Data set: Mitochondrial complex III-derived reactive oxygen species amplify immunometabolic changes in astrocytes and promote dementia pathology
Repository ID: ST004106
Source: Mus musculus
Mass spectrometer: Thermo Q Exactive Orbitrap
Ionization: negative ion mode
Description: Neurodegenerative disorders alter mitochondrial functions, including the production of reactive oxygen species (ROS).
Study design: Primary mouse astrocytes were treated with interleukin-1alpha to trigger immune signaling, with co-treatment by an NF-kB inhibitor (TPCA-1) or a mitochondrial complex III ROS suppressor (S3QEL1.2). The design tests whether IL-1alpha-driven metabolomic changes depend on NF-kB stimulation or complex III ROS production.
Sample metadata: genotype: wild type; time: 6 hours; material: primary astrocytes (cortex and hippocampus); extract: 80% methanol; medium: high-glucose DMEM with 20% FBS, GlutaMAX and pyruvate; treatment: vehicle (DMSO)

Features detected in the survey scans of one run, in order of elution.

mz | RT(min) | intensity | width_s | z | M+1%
162.041 | 15.82 | 3.4e4 | 94 | - | -
325.065 | 15.84 | 2.1e5 | 28 | - | -
369.113 | 15.84 | 8.1e4 | 29 | - | -
154.928 | 15.84 | 4.5e4 | 104 | - | -
126.056 | 15.86 | 5.6e4 | 115 | - | -
135.031 | 15.90 | 4.3e4 | 27 | - | -
241.086 | 15.93 | 6.2e4 | 32 | - | -
209.934 | 15.95 | 4.6e4 | 70 | - | -
208.934 | 15.97 | 4.1e5 | 70 | - | -
233.030 | 15.99 | 1.3e5 | 15 | - | -
191.029 | 16.03 | 3.5e4 | 29 | - | -
173.095 | 16.10 | 4.5e4 | 24 | - | -
467.034 | 16.18 | 4.5e4 | 30 | - | -
210.931 | 16.20 | 1.8e5 | 70 | - | -
286.912 | 16.22 | 6.3e4 | 65 | - | -
375.066 | 16.24 | 7.7e4 | 30 | - | -
467.175 | 16.24 | 6.7e4 | 20 | - | -
256.111 | 16.24 | 4.7e4 | 26 | - | -
451.049 | 16.24 | 3.5e4 | 35 | - | -
293.063 | 16.26 | 3.5e5 | 28 | - | -
315.116 | 16.26 | 2.3e5 | 26 | - | -
445.193 | 16.26 | 1.5e5 | 20 | 1 | 16
337.110 | 16.26 | 7.8e4 | 29 | - | -
369.058 | 16.26 | 7.4e4 | 26 | - | -
543.169 | 16.26 | 6.0e4 | 23 | - | -
429.206 | 16.26 | 5.8e4 | 19 | - | -
619.304 | 16.26 | 5.5e4 | 14 | - | -
231.063 | 16.26 | 5.4e4 | 25 | - | -
565.151 | 16.26 | 3.9e4 | 20 | - | -
347.216 | 16.28 | 2.1e5 | 19 | 1 | 15
369.198 | 16.28 | 1.8e5 | 19 | 1 | 13
353.072 | 16.28 | 1.5e5 | 29 | 1 | 22
209.081 | 16.28 | 8.8e4 | 24 | - | -
521.327 | 16.28 | 5.6e4 | 15 | - | -
413.022 | 16.28 | 5.4e4 | 35 | - | -
489.001 | 16.28 | 4.9e4 | 30 | - | -
467.160 | 16.28 | 3.5e4 | 19 | - | -
451.201 | 16.28 | 3.3e4 | 16 | - | -
397.119 | 16.30 | 8.4e4 | 28 | - | -
258.082 | 16.30 | 3.4e4 | 23 | - | -
391.039 | 16.33 | 1.2e5 | 34 | - | -
156.078 | 16.33 | 9.9e4 | 23 | - | -
473.030 | 16.33 | 4.5e4 | 32 | - | -
511.209 | 16.33 | 3.3e4 | 20 | - | -
479.122 | 16.33 | 3.3e4 | 28 | - | -
174.102 | 16.35 | 1.5e5 | 24 | - | -
435.074 | 16.35 | 4.6e4 | 34 | - | -
316.118 | 16.35 | 4.5e4 | 26 | - | -
232.979 | 16.37 | 1.3e5 | 56 | - | -
173.957 | 16.37 | 7.9e4 | 60 | - | -
232.924 | 16.37 | 5.1e4 | 65 | - | -
173.098 | 16.37 | 4.5e4 | 5 | - | -
135.031 | 16.37 | 3.9e4 | 25 | - | -
235.953 | 16.39 | 2.3e5 | 67 | - | -
174.954 | 16.41 | 5.9e4 | 67 | - | -
313.931 | 16.41 | 5.4e4 | 58 | - | -
187.120 | 16.62 | 1.0e5 | 26 | - | -
304.067 | 16.62 | 3.5e4 | 12 | - | -
95.976 | 16.64 | 9.6e4 | 150 | - | -
316.890 | 16.73 | 6.8e4 | 61 | - | -
156.912 | 16.75 | 7.8e4 | 13 | - | -
440.008 | 16.82 | 5.6e4 | 17 | - | -
342.044 | 16.84 | 2.4e5 | 16 | 1 | 16
240.051 | 16.84 | 1.7e5 | 14 | - | -
418.039 | 16.84 | 7.2e4 | 14 | - | -
462.005 | 16.84 | 4.1e4 | 16 | - | -
364.026 | 16.84 | 3.4e4 | 13 | - | -
419.987 | 16.86 | 1.9e5 | 13 | 1 | 22
440.021 | 16.86 | 9.9e4 | 15 | - | -
424.035 | 16.86 | 8.7e4 | 17 | - | -
402.052 | 16.86 | 6.7e4 | 14 | - | -
461.989 | 16.86 | 5.7e4 | 13 | - | -
229.954 | 16.88 | 7.1e4 | 22 | - | -
216.853 | 16.88 | 5.7e4 | 52 | - | -
320.078 | 16.88 | 4.7e4 | 13 | - | -
143.916 | 16.88 | 3.5e4 | 70 | - | -
274.872 | 16.90 | 7.7e4 | 48 | - | -
202.943 | 16.94 | 9.1e4 | 23 | - | -
135.031 | 16.94 | 3.5e4 | 55 | - | -
136.891 | 16.97 | 1.1e5 | 97 | - | -
408.890 | 16.97 | 7.8e4 | 69 | - | -
204.938 | 16.97 | 3.9e4 | 26 | - | -
196.910 | 17.01 | 5.6e4 | 59 | - | -
123.028 | 17.01 | 3.6e4 | 256 | - | -
196.903 | 17.03 | 1.8e5 | 64 | - | -
258.927 | 17.03 | 3.3e4 | 76 | - | -
222.028 | 17.05 | 6.4e4 | 180 | - | -
117.929 | 17.10 | 3.4e5 | 90 | 1 | 8
196.895 | 17.10 | 2.6e5 | 65 | - | -
114.934 | 17.10 | 1.4e5 | 62 | - | -
410.880 | 17.10 | 5.9e4 | 69 | - | -
200.943 | 17.12 | 4.0e4 | 159 | - | -
358.940 | 17.14 | 5.8e4 | 62 | - | -
192.911 | 17.16 | 2.3e5 | 78 | - | -
298.919 | 17.16 | 9.6e4 | 69 | - | -
118.927 | 17.16 | 8.4e4 | 93 | - | -
320.971 | 17.16 | 7.1e4 | 69 | - | -
380.922 | 17.16 | 6.2e4 | 62 | - | -
270.889 | 17.16 | 4.3e4 | 59 | - | -
263.035 | 17.18 | 8.6e4 | 175 | - | -
181.009 | 17.18 | 7.5e4 | 66 | - | -
194.896 | 17.18 | 3.5e4 | 66 | - | -
402.975 | 17.21 | 5.6e4 | 62 | 1 | 37
396.895 | 17.21 | 4.4e4 | 62 | - | -
184.938 | 17.23 | 5.0e4 | 57 | - | -
434.851 | 17.23 | 4.7e4 | 69 | - | -
202.026 | 17.25 | 4.3e5 | 285 | - | -
260.963 | 17.25 | 2.4e5 | 68 | - | -
273.883 | 17.25 | 1.4e5 | 59 | - | -
343.037 | 17.25 | 9.6e4 | 62 | 1 | 34
274.881 | 17.25 | 6.0e4 | 55 | - | -
276.895 | 17.25 | 3.7e4 | 70 | - | -
328.925 | 17.27 | 1.9e5 | 70 | - | -
256.991 | 17.27 | 8.4e4 | 154 | - | -
312.903 | 17.27 | 4.6e4 | 71 | - | -
239.982 | 17.27 | 4.1e4 | 71 | - | -
298.931 | 17.29 | 8.2e4 | 69 | - | -
350.860 | 17.29 | 7.3e4 | 55 | - | -
425.040 | 17.29 | 4.4e4 | 57 | - | -
430.873 | 17.29 | 3.9e4 | 60 | - | -
194.915 | 17.32 | 3.6e4 | 55 | - | -
180.017 | 17.34 | 3.9e4 | 188 | - | -
262.961 | 17.34 | 3.9e4 | 61 | - | -
121.031 | 17.36 | 8.3e4 | 271 | - | -
284.030 | 17.36 | 5.9e4 | 65 | - | -
254.883 | 17.36 | 3.7e4 | 39 | - | -
220.971 | 17.38 | 3.3e4 | 69 | - | -
406.902 | 17.40 | 2.0e5 | 76 | 1 | 21
342.966 | 17.40 | 1.2e5 | 62 | 1 | 18
156.912 | 17.40 | 8.8e4 | 12 | - | -
299.002 | 17.40 | 4.2e4 | 95 | - | -
402.904 | 17.40 | 3.6e4 | 57 | - | -
418.877 | 17.40 | 3.4e4 | 62 | - | -
270.102 | 17.43 | 1.0e5 | 288 | - | -
329.924 | 17.43 | 3.3e4 | 59 | - | -
112.937 | 17.45 | 1.7e5 | 16 | - | -
137.003 | 17.45 | 1.7e5 | 177 | - | -
236.992 | 17.45 | 1.2e5 | 99 | - | -
282.957 | 17.45 | 7.8e4 | 61 | - | -
116.972 | 17.47 | 4.7e4 | 75 | - | -
320.984 | 17.49 | 7.1e4 | 66 | - | -
269.941 | 17.51 | 5.2e4 | 75 | - | -
283.028 | 17.53 | 3.8e5 | 69 | - | -
260.975 | 17.53 | 1.6e5 | 68 | - | -
187.010 | 17.53 | 1.5e5 | 271 | - | -
223.020 | 17.53 | 8.4e4 | 64 | - | -
250.948 | 17.53 | 7.8e4 | 74 | - | -
292.958 | 17.53 | 6.4e4 | 60 | - | -
424.969 | 17.53 | 4.6e4 | 52 | - | -
447.034 | 17.53 | 3.9e4 | 50 | - | -
